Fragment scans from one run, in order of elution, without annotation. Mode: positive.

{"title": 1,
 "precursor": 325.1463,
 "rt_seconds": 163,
 "peak_list": [[103.0478,9],[109.1000,19],[117.0930,8],[123.0420,7],[132.1083,8],[137.1392,8],[140.0458,8],[174.9692,7],[177.1614,8],[181.0476,12],[217.0617,8],[244.0348,9],[267.2689,14],[285.2757,100],[286.2769,21],[287.2819,8],[303.2855,14],[307.1341,11]]}

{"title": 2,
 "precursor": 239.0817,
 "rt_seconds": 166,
 "peak_list": [[105.0676,28],[109.1008,35],[119.0437,33],[120.0781,100],[121.0827,28],[123.1148,28],[124.1184,29],[125.0971,57],[127.0705,29],[129.0888,28],[153.9901,43],[157.0631,31],[166.0909,64],[192.1007,77],[193.1025,44],[215.0636,31],[224.0146,32],[237.1090,32]]}

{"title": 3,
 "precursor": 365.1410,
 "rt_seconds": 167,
 "peak_list": [[123.0455,67],[159.0792,41],[161.0588,32],[167.0676,100],[169.1228,30],[183.0956,42],[213.0528,34],[225.0722,32],[232.0815,33],[235.0470,30],[248.1328,33],[251.1327,29],[273.0665,28],[280.0459,38],[286.1440,34],[311.1441,41],[314.1075,28],[346.1430,29]]}

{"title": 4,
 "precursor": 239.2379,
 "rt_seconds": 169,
 "peak_list": [[95.0458,45],[96.0486,43],[96.0895,100],[109.0970,43],[123.1159,45],[133.0858,51],[137.1340,51],[155.0330,40],[163.1116,51],[173.0652,47],[181.0754,43],[189.0892,40],[212.0499,43],[219.0963,81],[223.0930,40],[237.1116,32]]}

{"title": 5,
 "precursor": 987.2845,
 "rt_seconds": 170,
 "peak_list": [[142.0745,8],[171.0705,9],[267.1298,8],[296.0829,9],[306.9780,9],[343.1052,9],[366.0973,8],[451.1675,8],[503.1412,8],[504.1986,8],[505.1283,100],[506.1323,27],[519.1450,9],[533.1746,8],[596.2174,8],[634.3058,12],[805.6863,9],[879.3921,8]]}

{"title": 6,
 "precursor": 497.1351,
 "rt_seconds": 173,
 "peak_list": [[108.0208,8],[133.0652,6],[135.0460,6],[140.0497,9],[142.0271,6],[153.0522,7],[159.0818,6],[181.0486,100],[199.0594,15],[229.0446,6],[242.9955,7],[267.1558,10],[297.1479,13],[325.0894,13],[337.0995,14],[343.0978,32],[344.1021,6],[495.2746,11]]}

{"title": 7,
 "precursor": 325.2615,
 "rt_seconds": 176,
 "peak_list": [[105.0685,6],[107.0689,32],[122.0340,6],[123.1214,5],[129.0656,5],[137.0593,40],[151.0761,6],[163.0725,19],[163.1320,100],[163.1642,5],[164.1360,13],[165.1364,7],[246.0920,8],[285.2778,46],[286.2795,9],[295.1311,20],[303.2867,17],[323.1448,7]]}

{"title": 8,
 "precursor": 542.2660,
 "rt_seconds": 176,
 "peak_list": [[105.0709,7],[122.0384,7],[133.0640,22],[137.0580,100],[138.0639,12],[147.0486,11],[163.0751,30],[175.0754,9],[181.0460,11],[189.0874,10],[295.1321,21],[296.1388,12],[327.1582,87],[328.1596,27],[329.1674,9],[345.1672,38],[346.1696,13],[363.1671,11]]}

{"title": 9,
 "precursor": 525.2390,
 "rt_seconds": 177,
 "peak_list": [[103.0539,16],[137.0583,91],[138.0593,13],[151.0713,15],[163.0723,15],[181.0488,28],[245.1340,11],[267.1555,15],[285.1290,11],[295.1296,48],[299.1320,14],[327.1571,100],[328.1612,19],[343.1045,11],[345.1656,24],[365.1351,52],[369.1674,11],[453.1853,11]]}

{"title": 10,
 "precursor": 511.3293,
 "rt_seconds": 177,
 "peak_list": [[139.0409,4],[154.0592,3],[161.0992,3],[171.0634,4],[181.0496,16],[182.0497,5],[190.0747,3],[203.0312,3],[207.0995,3],[211.0667,4],[219.1051,4],[263.0704,3],[267.1555,100],[268.1581,12],[269.1653,7],[299.0975,3],[335.1788,3],[343.1034,4]]}

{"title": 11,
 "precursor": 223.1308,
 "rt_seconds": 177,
 "peak_list": [[121.1013,16],[131.1082,8],[137.0600,8],[154.0567,9],[163.1330,42],[164.1300,11],[175.1534,10],[177.0582,8],[188.1063,11],[201.0812,11],[203.1077,12],[207.1101,11],[212.0644,9],[213.0847,10],[214.0551,10],[214.0871,10],[221.1104,8],[223.1295,100]]}

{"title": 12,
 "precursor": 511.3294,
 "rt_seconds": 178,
 "peak_list": [[151.1000,4],[152.0415,4],[167.0324,4],[181.0471,19],[182.0533,6],[207.0768,4],[247.0910,5],[267.1556,100],[268.1580,17],[269.1607,5],[271.0891,5],[325.0875,5],[344.1116,4],[348.1655,4],[360.8853,5],[376.2395,4],[377.1888,5],[410.1554,5]]}

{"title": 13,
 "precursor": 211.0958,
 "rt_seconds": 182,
 "peak_list": [[99.0424,11],[106.0408,19],[109.1014,13],[131.0475,14],[145.0270,11],[147.0403,13],[149.0582,58],[153.0516,15],[159.0456,12],[167.0667,20],[177.0533,71],[178.0567,24],[181.0876,16],[191.0696,69],[191.1452,13],[192.0706,17],[209.0798,100],[211.0923,77]]}

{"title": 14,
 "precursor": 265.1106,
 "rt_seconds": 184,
 "peak_list": [[95.0874,26],[115.0517,48],[117.0693,26],[121.0990,24],[147.0415,42],[155.1083,34],[167.1059,39],[173.0545,42],[181.1584,34],[190.0607,42],[191.1055,38],[205.0844,88],[209.1178,100],[210.1579,27],[217.0809,46],[227.0654,31],[231.1437,36],[249.1437,40]]}

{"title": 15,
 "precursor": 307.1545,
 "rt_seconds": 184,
 "peak_list": [[103.0418,30],[105.0678,27],[120.0894,23],[127.0728,29],[145.0449,28],[158.9940,26],[171.1040,24],[179.1091,24],[185.1188,28],[195.1377,23],[212.0847,31],[220.0715,24],[227.0468,27],[238.0897,30],[247.0880,47],[264.0711,26],[298.1218,24],[305.1343,100]]}

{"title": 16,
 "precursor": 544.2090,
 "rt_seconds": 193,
 "peak_list": [[109.0211,9],[125.0597,19],[153.0536,21],[154.0599,15],[165.0893,11],[181.0489,100],[182.0493,21],[185.0788,16],[199.0579,13],[233.0762,17],[265.1610,10],[325.0961,14],[335.1228,11],[335.1803,16],[337.1048,41],[343.1025,26],[344.1056,10],[541.7753,10]]}

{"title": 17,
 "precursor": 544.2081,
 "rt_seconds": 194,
 "peak_list": [[110.0362,12],[123.0443,11],[125.0576,25],[140.0452,12],[153.0544,19],[171.0625,13],[181.0486,100],[182.0526,24],[185.0800,24],[199.0584,30],[199.0957,10],[217.1291,10],[225.1087,13],[325.0862,17],[337.1034,43],[343.1021,55],[344.1064,12],[345.1028,17]]}

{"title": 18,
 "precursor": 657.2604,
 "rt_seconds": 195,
 "peak_list": [[140.0478,9],[145.0928,7],[153.0536,16],[159.0742,9],[175.0771,11],[181.0492,100],[182.0563,13],[192.1112,8],[199.0579,18],[203.1020,7],[279.1355,9],[286.2483,8],[302.1862,7],[325.0932,8],[326.0944,7],[343.0999,32],[344.1121,23],[515.9536,7]]}

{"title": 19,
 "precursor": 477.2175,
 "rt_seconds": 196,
 "peak_list": [[151.0378,14],[191.0834,6],[199.0766,13],[206.0730,7],[210.0681,7],[211.0752,14],[219.0798,9],[223.0733,17],[237.0891,20],[251.1056,8],[261.1268,12],[267.1556,6],[279.1363,68],[280.1400,14],[281.1472,7],[297.1474,100],[298.1504,10],[315.1578,9]]}

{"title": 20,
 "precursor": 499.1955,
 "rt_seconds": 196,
 "peak_list": [[110.0344,18],[110.0678,9],[125.0598,19],[125.0927,15],[145.0508,9],[151.0383,84],[152.0397,12],[153.0512,9],[169.0472,27],[170.0544,13],[185.0788,37],[233.0752,12],[275.0869,11],[293.0970,12],[295.0858,13],[313.0897,20],[396.0851,10],[499.1929,100]]}

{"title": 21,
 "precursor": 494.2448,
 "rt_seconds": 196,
 "peak_list": [[151.0375,100],[152.0447,10],[153.0506,18],[155.1073,12],[169.0484,25],[185.0813,23],[199.0692,11],[211.0734,21],[233.0811,15],[237.0889,13],[279.1362,27],[280.1273,14],[295.0812,27],[297.1480,67],[298.1490,25],[313.0910,42],[315.1566,17],[492.2436,15]]}

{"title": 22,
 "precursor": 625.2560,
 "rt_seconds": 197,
 "peak_list": [[151.0412,13],[181.0479,100],[182.0502,13],[199.0606,9],[205.1300,9],[235.1423,10],[247.1331,13],[265.1411,35],[325.0871,11],[339.1287,9],[343.1004,38],[344.1053,11],[357.7008,9],[439.1413,9],[611.3513,13],[622.0275,11],[622.8539,12],[623.2297,11]]}

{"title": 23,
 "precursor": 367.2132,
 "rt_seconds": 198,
 "peak_list": [[98.0778,7],[167.0710,13],[179.1037,10],[181.0834,6],[183.1090,6],[187.0742,6],[192.0808,6],[194.1613,6],[200.1068,6],[207.0594,6],[209.1061,7],[251.1268,26],[277.2217,6],[309.1664,6],[349.1938,10],[365.1330,100],[365.1884,19],[365.2285,21]]}

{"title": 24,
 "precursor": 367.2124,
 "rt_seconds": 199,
 "peak_list": [[109.0273,6],[137.0577,6],[193.0796,6],[211.1447,6],[231.0710,6],[243.1038,7],[251.1248,41],[252.1295,11],[252.9855,7],[276.1833,9],[290.1229,6],[293.1277,7],[309.1682,7],[311.1722,7],[363.7576,7],[365.1345,100],[365.1897,20],[365.2288,15]]}

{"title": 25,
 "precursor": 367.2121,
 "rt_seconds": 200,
 "peak_list": [[109.0647,9],[123.0398,7],[137.0949,7],[144.0911,6],[164.0575,6],[167.0761,8],[191.0672,7],[209.0999,7],[235.0775,7],[243.0233,7],[251.1236,35],[275.1765,7],[293.1391,14],[294.1394,7],[352.1089,7],[365.1357,88],[365.1930,27],[367.2075,100]]}

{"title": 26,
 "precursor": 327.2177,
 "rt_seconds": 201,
 "peak_list": [[93.0676,10],[95.0497,10],[103.0781,9],[125.1215,10],[139.1080,13],[147.1186,10],[153.0850,10],[177.0900,9],[189.0865,12],[197.1424,9],[225.0573,10],[249.2570,10],[267.2702,14],[285.2744,100],[286.2811,23],[295.1899,10],[303.2903,21],[325.2007,10]]}

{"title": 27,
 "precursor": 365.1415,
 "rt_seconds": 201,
 "peak_list": [[119.0871,30],[137.0530,33],[169.1202,31],[209.0640,36],[213.1224,43],[215.1094,33],[233.1974,36],[234.1342,31],[251.1241,100],[285.2737,37],[289.1856,31],[291.2007,37],[309.1659,43],[329.1794,33],[349.1939,66],[362.2878,31],[363.1791,51],[363.2155,39]]}

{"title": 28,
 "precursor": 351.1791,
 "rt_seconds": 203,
 "peak_list": [[103.0748,31],[105.0737,18],[107.0847,18],[110.0365,18],[141.0856,17],[173.1062,17],[189.1213,17],[196.0608,31],[233.1155,20],[233.1580,18],[235.0922,100],[292.1311,18],[293.1379,48],[302.0825,19],[325.1579,30],[349.1617,25],[349.1969,33],[351.1802,76]]}

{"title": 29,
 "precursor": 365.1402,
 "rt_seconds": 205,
 "peak_list": [[97.9970,63],[132.9986,71],[150.9777,60],[154.0911,63],[159.0816,69],[167.0709,97],[169.1227,69],[178.0648,71],[181.0405,66],[209.1126,60],[225.1137,60],[236.1179,69],[243.0992,100],[308.0794,77],[327.1791,69],[345.1617,69],[349.1899,63],[363.1778,66]]}

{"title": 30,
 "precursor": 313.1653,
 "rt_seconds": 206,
 "peak_list": [[121.0411,10],[123.0800,9],[132.9069,10],[139.0033,9],[149.0200,10],[149.0590,100],[152.0594,11],[155.0378,9],[165.0622,15],[178.0834,10],[183.1372,10],[189.1109,10],[205.0714,10],[213.1494,14],[272.9284,10],[279.1407,18],[293.2057,18],[311.2105,17]]}

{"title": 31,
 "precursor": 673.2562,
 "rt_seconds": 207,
 "peak_list": [[125.0592,8],[133.0628,9],[133.0802,10],[181.0478,100],[182.0512,19],[199.0622,11],[313.0855,8],[319.1820,9],[325.0877,13],[331.1566,10],[332.1511,7],[343.0994,19],[343.1533,7],[344.0987,7],[501.2026,7],[655.8827,8],[666.3769,19],[666.8714,16]]}

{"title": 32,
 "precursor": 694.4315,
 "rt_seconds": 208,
 "peak_list": [[107.0846,27],[151.0403,54],[197.0850,36],[259.1573,28],[283.1720,24],[284.1799,25],[291.1618,30],[313.0923,95],[349.2012,27],[354.7176,24],[417.2695,27],[437.2369,33],[610.1277,25],[648.4312,26],[675.2600,53],[685.9169,31],[688.3888,52],[694.4222,100]]}

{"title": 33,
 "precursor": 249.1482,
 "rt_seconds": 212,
 "peak_list": [[106.0257,7],[110.8534,7],[131.0866,7],[137.0787,6],[145.1000,7],[153.0442,8],[167.0659,7],[170.9688,6],[173.0652,8],[199.0846,8],[205.0732,7],[205.1159,7],[211.0610,7],[229.0748,7],[232.1317,9],[233.1611,8],[247.1292,10],[249.1454,100]]}

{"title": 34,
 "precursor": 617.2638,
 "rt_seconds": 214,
 "peak_list": [[123.0796,69],[147.0753,69],[161.0615,71],[182.9962,91],[194.1255,69],[238.1328,74],[287.1594,66],[295.1464,66],[308.1601,69],[316.1653,74],[317.1077,69],[328.1945,83],[359.7119,80],[392.2558,66],[455.2775,77],[475.8849,69],[573.3385,71],[614.7451,100]]}

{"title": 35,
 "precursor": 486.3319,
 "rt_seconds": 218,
 "peak_list": [[91.0551,5],[103.0738,26],[118.0934,5],[125.0905,5],[147.0995,20],[148.1211,5],[173.1180,7],[191.1267,7],[221.1434,8],[247.0255,5],[259.1223,5],[279.1551,5],[350.2053,6],[419.0941,5],[421.1317,5],[450.2769,5],[469.2964,19],[486.3259,100]]}

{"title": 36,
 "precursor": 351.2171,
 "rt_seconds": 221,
 "peak_list": [[99.0805,7],[115.0495,7],[129.0842,11],[153.0883,8],[155.1369,10],[167.0735,8],[171.1038,8],[183.0955,8],[183.1385,8],[196.0273,8],[250.1411,8],[270.0685,8],[293.1750,14],[308.0689,10],[309.0713,8],[347.8056,9],[349.1924,23],[351.2120,100]]}

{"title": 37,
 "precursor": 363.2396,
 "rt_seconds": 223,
 "peak_list": [[105.0302,78],[106.0379,41],[115.0453,44],[123.0376,44],[128.0630,43],[163.0728,100],[164.0791,87],[195.1065,41],[201.0980,48],[203.1501,43],[243.1007,41],[257.0493,52],[269.1284,43],[277.1753,48],[278.1526,65],[338.6601,41],[361.1653,48],[361.2024,46]]}

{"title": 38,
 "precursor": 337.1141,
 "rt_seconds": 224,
 "peak_list": [[125.0926,16],[144.0672,18],[157.0471,15],[163.0735,20],[165.0853,17],[175.0797,17],[181.0835,15],[193.0962,18],[199.0789,20],[205.1243,15],[220.1422,17],[229.1559,15],[258.0800,20],[268.0826,15],[279.7865,20],[303.1530,19],[335.1797,100],[335.2880,15]]}

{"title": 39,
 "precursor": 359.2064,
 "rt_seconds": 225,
 "peak_list": [[105.0300,21],[127.1041,8],[134.0324,9],[137.0577,8],[141.0937,8],[145.0999,9],[149.0662,8],[163.0724,36],[164.0755,11],[169.0349,9],[171.0981,8],[175.0718,7],[178.0517,8],[283.0550,8],[329.0806,8],[333.1278,10],[357.1295,11],[359.2020,100]]}

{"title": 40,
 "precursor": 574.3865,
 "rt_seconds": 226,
 "peak_list": [[103.0760,52],[105.0718,42],[129.0842,42],[130.0959,67],[141.0713,42],[141.1162,40],[147.1000,69],[191.1313,69],[217.0381,50],[221.0812,44],[233.1306,42],[244.1651,42],[259.2021,44],[284.1664,44],[365.1349,73],[387.2281,42],[398.0894,44],[557.3500,100]]}

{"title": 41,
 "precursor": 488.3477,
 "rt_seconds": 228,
 "peak_list": [[103.0720,9],[147.0953,10],[163.1140,9],[175.0691,8],[175.1344,13],[227.1648,10],[234.1212,9],[285.0788,9],[322.1069,10],[336.1002,8],[358.1558,10],[394.1010,10],[395.2622,8],[407.1770,9],[418.9025,12],[471.3151,11],[472.3022,9],[488.3417,100]]}

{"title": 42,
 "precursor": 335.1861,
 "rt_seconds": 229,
 "peak_list": [[105.0269,3],[123.0838,3],[137.0600,4],[137.0925,3],[139.0736,3],[149.0588,3],[149.0952,3],[155.1047,3],[161.1344,3],[167.0606,3],[179.0638,3],[191.1120,4],[209.1013,5],[214.0608,4],[240.1339,4],[277.1433,4],[333.1956,4],[335.1815,100]]}

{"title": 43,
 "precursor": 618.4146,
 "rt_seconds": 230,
 "peak_list": [[107.0488,72],[131.0865,100],[145.0999,69],[148.0992,69],[209.1387,92],[219.1374,64],[231.1404,72],[252.1544,64],[259.1125,69],[293.1635,69],[340.9397,69],[383.1701,87],[400.2225,67],[508.2957,69],[536.3281,72],[545.3069,67],[563.3634,77],[615.6157,69]]}

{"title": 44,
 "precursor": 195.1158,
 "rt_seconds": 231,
 "peak_list": [[105.0325,100],[105.0697,10],[123.0420,37],[124.0486,15],[133.0582,8],[135.0540,7],[135.1148,18],[138.0416,7],[139.0455,7],[147.1189,7],[164.0600,8],[167.0015,7],[170.9700,6],[175.1444,22],[177.0839,8],[193.1214,5],[193.1652,9],[195.1134,49]]}

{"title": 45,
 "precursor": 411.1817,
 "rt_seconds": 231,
 "peak_list": [[127.1131,6],[138.0439,5],[182.0639,6],[201.1093,5],[206.1192,5],[217.0819,100],[218.0844,12],[219.0978,7],[231.1246,5],[235.0896,6],[249.0167,5],[257.1035,5],[261.1423,5],[275.1896,7],[311.1145,5],[351.1457,7],[379.2057,5],[409.2495,7]]}

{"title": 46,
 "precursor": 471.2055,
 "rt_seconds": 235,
 "peak_list": [[91.0551,7],[111.0858,6],[124.0784,5],[147.0376,8],[147.0848,5],[161.0638,6],[173.0572,5],[181.0566,5],[231.1102,5],[235.0733,9],[236.0801,6],[261.1078,18],[309.1478,100],[310.1499,23],[311.1560,5],[399.2535,6],[469.2458,6],[471.2021,6]]}

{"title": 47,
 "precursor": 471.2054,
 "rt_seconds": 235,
 "peak_list": [[107.0476,7],[119.0884,6],[127.0413,6],[137.0577,9],[155.1022,5],[159.0791,6],[207.0822,9],[219.1344,7],[229.0836,6],[233.0745,10],[255.1069,5],[273.1255,6],[305.2211,6],[309.1465,100],[310.1508,26],[327.1251,6],[439.2291,6],[469.2422,12]]}

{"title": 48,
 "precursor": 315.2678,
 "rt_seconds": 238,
 "peak_list": [[116.0626,3],[123.0464,3],[149.0580,28],[150.0582,3],[185.0349,2],[208.1078,2],[212.1999,100],[213.2025,13],[214.2045,2],[224.0918,2],[242.0293,3],[253.0676,3],[263.1671,3],[264.2325,2],[269.0795,2],[300.1504,3],[313.2869,5],[313.3150,3]]}

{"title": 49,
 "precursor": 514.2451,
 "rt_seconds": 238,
 "peak_list": [[103.0821,10],[111.0433,18],[113.0609,9],[155.0699,21],[173.0807,23],[217.1070,31],[219.0758,46],[220.0750,12],[227.1297,9],[261.1776,11],[281.1122,53],[282.1139,19],[323.1658,11],[324.1665,12],[391.1421,9],[495.2606,9],[497.2110,100],[498.2169,55]]}

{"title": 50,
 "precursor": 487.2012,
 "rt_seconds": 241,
 "peak_list": [[99.0429,5],[103.0720,5],[105.0269,5],[107.0496,12],[115.0559,5],[124.0784,5],[145.0687,5],[146.0367,6],[147.0799,10],[155.0552,5],[159.0816,6],[261.1062,14],[317.2050,5],[325.1423,100],[326.1420,21],[427.7749,5],[447.1668,9],[485.3422,5]]}

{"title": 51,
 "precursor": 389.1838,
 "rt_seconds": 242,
 "peak_list": [[111.0431,10],[113.0587,6],[131.0933,4],[143.1047,6],[147.0800,5],[149.0196,4],[155.0707,28],[167.0671,4],[173.0838,5],[199.0957,6],[206.0993,4],[214.1133,4],[217.1058,8],[296.0861,4],[345.1517,6],[351.2141,4],[352.2147,5],[389.1792,100]]}

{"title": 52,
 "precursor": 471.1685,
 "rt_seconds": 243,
 "peak_list": [[103.0740,100],[104.0269,50],[129.0504,55],[147.1065,50],[187.0552,57],[227.1199,50],[236.0770,50],[238.0650,62],[242.1067,55],[244.0627,55],[261.1166,62],[279.1350,74],[287.9967,57],[315.1548,59],[322.1034,57],[343.1606,55],[430.2665,55],[462.7011,67]]}

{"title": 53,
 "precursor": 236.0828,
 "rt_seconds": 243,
 "peak_list": [[100.9915,3],[105.0324,9],[111.0427,3],[117.0896,5],[123.0073,3],[123.0436,2],[141.0216,4],[145.0152,3],[155.0705,4],[163.0250,2],[163.0739,54],[173.0822,2],[181.0348,3],[185.0486,2],[214.0833,2],[215.0947,2],[217.0762,2],[236.0793,100]]}

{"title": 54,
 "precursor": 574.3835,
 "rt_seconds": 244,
 "peak_list": [[103.0751,14],[137.0599,9],[141.1111,15],[144.1077,8],[155.0701,9],[175.1480,9],[191.1231,8],[217.1114,16],[235.1475,8],[237.1517,8],[244.0626,13],[277.0760,10],[337.0991,14],[356.2433,9],[374.2137,9],[429.2566,9],[434.1268,8],[574.3752,100]]}

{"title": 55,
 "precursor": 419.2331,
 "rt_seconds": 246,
 "peak_list": [[157.0843,24],[167.0699,9],[171.1010,14],[213.1109,42],[214.1140,13],[217.1441,16],[227.1270,65],[231.1221,58],[245.1360,63],[246.1433,16],[383.2056,37],[384.2046,10],[387.2363,19],[401.2151,100],[402.2197,27],[403.2174,9],[417.1523,9],[419.2368,18]]}

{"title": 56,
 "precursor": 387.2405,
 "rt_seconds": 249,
 "peak_list": [[105.0697,14],[111.0774,8],[123.0508,9],[123.1147,11],[125.0972,9],[167.1069,8],[171.1010,25],[189.1091,12],[209.0582,7],[218.1085,8],[227.1237,8],[228.1247,7],[235.0605,8],[267.1913,8],[369.2215,30],[385.2559,9],[385.3408,8],[387.2368,100]]}

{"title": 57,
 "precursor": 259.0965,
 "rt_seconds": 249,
 "peak_list": [[101.0574,29],[103.0760,61],[135.1141,30],[144.0170,35],[164.0752,32],[181.0165,28],[185.1647,29],[195.1681,28],[217.1817,28],[231.0890,32],[253.1467,36],[257.2484,25],[259.0947,100]]}

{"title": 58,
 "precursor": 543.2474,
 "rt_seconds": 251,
 "peak_list": [[121.0981,8],[147.1162,8],[155.1048,9],[165.0751,8],[189.0947,9],[193.1487,8],[205.1301,11],[207.0995,9],[285.2939,9],[289.1653,8],[309.9669,8],[321.9305,9],[338.2177,10],[342.1450,8],[498.4960,9],[500.1842,9],[508.0027,14],[543.2403,100]]}

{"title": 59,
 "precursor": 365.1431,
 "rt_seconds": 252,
 "peak_list": [[95.0497,55],[108.0559,55],[109.0626,50],[127.1087,62],[155.1023,55],[166.0936,48],[177.1270,48],[180.0736,50],[193.0824,50],[202.1031,62],[229.1379,62],[267.1622,55],[275.1964,50],[329.1928,52],[331.2087,62],[333.1234,52],[363.1736,100],[363.2084,77]]}

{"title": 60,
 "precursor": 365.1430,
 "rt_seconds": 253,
 "peak_list": [[153.0049,71],[160.9882,56],[183.1037,62],[183.1306,59],[185.1215,56],[187.1116,65],[193.0797,62],[205.1208,56],[212.1078,56],[231.1406,65],[243.0989,74],[248.1266,59],[251.0949,62],[307.1243,76],[313.2027,65],[334.1387,74],[363.1649,100],[363.2087,97]]}

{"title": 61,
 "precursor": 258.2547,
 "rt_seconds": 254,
 "peak_list": [[95.0846,92],[99.0707,80],[103.0728,92],[113.0918,76],[115.0752,80],[117.0933,84],[139.1136,76],[145.1167,80],[158.1228,96],[163.0737,96],[173.0155,84],[181.1209,80],[227.0660,84],[229.0897,96],[235.0501,84],[237.2161,80],[241.1549,76],[256.2658,100]]}

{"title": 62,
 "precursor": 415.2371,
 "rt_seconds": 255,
 "peak_list": [[93.0676,38],[111.0796,42],[125.0966,77],[135.0818,37],[161.0563,43],[171.0997,92],[177.0530,37],[181.0533,38],[183.1037,37],[189.1116,57],[190.1116,38],[191.0676,38],[196.0887,47],[227.1243,100],[235.1280,38],[373.2991,43],[381.2264,53],[397.2216,100]]}

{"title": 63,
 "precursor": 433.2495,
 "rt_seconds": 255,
 "peak_list": [[117.0672,4],[125.0583,3],[125.0942,7],[155.0639,4],[189.1106,7],[210.1579,3],[227.1261,52],[241.1148,4],[245.1366,100],[246.1385,17],[380.2221,4],[397.2211,21],[398.2167,6],[415.2302,51],[416.2318,11],[417.2410,4],[431.2375,6],[433.2524,10]]}

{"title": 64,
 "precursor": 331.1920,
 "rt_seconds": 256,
 "peak_list": [[105.0313,18],[123.0773,11],[149.0580,60],[150.0620,8],[157.0820,8],[167.0685,13],[171.0857,8],[177.0883,100],[178.0903,20],[195.0952,22],[206.1194,9],[211.1707,9],[213.0557,9],[225.0991,9],[238.0744,8],[245.1137,9],[295.2063,10],[301.1020,10]]}

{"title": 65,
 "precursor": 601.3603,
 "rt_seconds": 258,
 "peak_list": [[102.0673,9],[107.0488,28],[121.0644,6],[133.0632,13],[133.0840,6],[155.0948,4],[175.0875,5],[189.1266,18],[202.0663,4],[203.1104,5],[221.1374,5],[234.1426,5],[261.1108,13],[283.1682,100],[284.1715,28],[293.2126,5],[365.1353,17],[456.7205,5]]}

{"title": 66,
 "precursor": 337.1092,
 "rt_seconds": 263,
 "peak_list": [[135.0775,46],[149.0954,38],[154.0666,36],[155.0875,45],[161.1042,46],[161.1320,45],[177.0530,34],[193.1183,34],[213.1486,39],[237.1029,45],[274.1419,34],[283.1654,38],[314.0553,29],[315.1937,41],[317.1878,30],[319.1913,36],[335.1810,100],[335.2154,64]]}

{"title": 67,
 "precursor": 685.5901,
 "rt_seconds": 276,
 "peak_list": [[183.1172,11],[221.1346,10],[240.2303,100],[241.2343,27],[259.1416,10],[317.1949,20],[343.2941,89],[344.2964,33],[345.2986,14],[365.2722,16],[392.1186,11],[433.6552,13],[438.7043,12],[451.1000,11],[469.9356,10],[555.9863,11],[591.0828,13],[683.3651,12]]}

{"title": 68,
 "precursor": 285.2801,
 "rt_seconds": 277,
 "peak_list": [[103.0721,23],[103.1205,26],[106.0851,24],[107.0858,23],[109.0668,23],[117.0917,28],[121.1003,29],[130.0778,28],[131.1048,23],[141.9583,23],[187.1629,26],[191.0985,24],[230.2257,29],[233.1915,24],[233.2218,28],[240.2306,100],[245.0764,24],[283.1729,28]]}

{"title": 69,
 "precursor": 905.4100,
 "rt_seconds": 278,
 "peak_list": [[107.0867,7],[129.0676,7],[145.0616,7],[157.0895,8],[183.1144,12],[245.1262,7],[297.1169,8],[301.1641,7],[325.1938,9],[391.1978,7],[436.2423,8],[439.2164,7],[473.1994,9],[550.9767,8],[689.2857,9],[755.7790,8],[859.2565,7],[905.3984,100]]}

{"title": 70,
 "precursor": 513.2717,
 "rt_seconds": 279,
 "peak_list": [[105.0698,3],[110.0574,3],[145.1035,5],[195.0766,3],[211.1419,3],[227.1230,5],[257.1387,4],[272.1344,4],[302.1828,3],[311.1936,3],[457.2661,3],[477.3141,3],[480.2986,4],[495.2477,4],[499.1844,3],[510.3304,4],[511.5870,3],[513.2665,100]]}

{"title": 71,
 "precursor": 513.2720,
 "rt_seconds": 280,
 "peak_list": [[95.0493,5],[103.0478,6],[105.0678,4],[107.0877,6],[143.0763,6],[143.1048,4],[147.1177,6],[198.1292,5],[205.1558,5],[227.1215,5],[307.2149,5],[309.0646,5],[318.0168,4],[318.1516,5],[459.3206,5],[479.3211,8],[490.1594,9],[513.2661,100]]}

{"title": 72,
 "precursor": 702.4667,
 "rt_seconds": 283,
 "peak_list": [[195.1238,4],[197.1854,4],[262.2552,4],[280.2614,22],[281.1583,4],[281.2681,7],[289.1856,3],[298.2722,28],[299.2780,5],[316.2827,100],[317.2856,35],[409.1655,4],[410.1648,4],[451.1040,4],[481.0378,4],[493.9387,4],[531.3030,4],[699.2681,4]]}

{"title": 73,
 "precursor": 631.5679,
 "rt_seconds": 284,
 "peak_list": [[125.0882,12],[135.0795,8],[139.0784,8],[227.1244,10],[248.2406,9],[250.2504,11],[265.1415,8],[280.2627,36],[281.2617,10],[281.2883,8],[309.2008,9],[316.2827,100],[317.2859,18],[321.2013,8],[343.9346,9],[409.2178,8],[538.0748,11],[629.3615,10]]}

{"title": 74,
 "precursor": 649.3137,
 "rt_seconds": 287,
 "peak_list": [[99.0450,2],[101.0582,2],[111.0440,6],[119.0849,2],[125.0571,2],[127.0744,2],[155.0680,20],[156.0720,5],[173.0798,4],[217.1062,6],[239.2169,2],[337.1044,7],[349.1939,2],[389.1791,2],[433.1994,2],[519.3054,2],[605.2823,9],[649.3054,100]]}

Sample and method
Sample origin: Homo sapiens
Instrument: maXis
This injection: material: skin swab
Data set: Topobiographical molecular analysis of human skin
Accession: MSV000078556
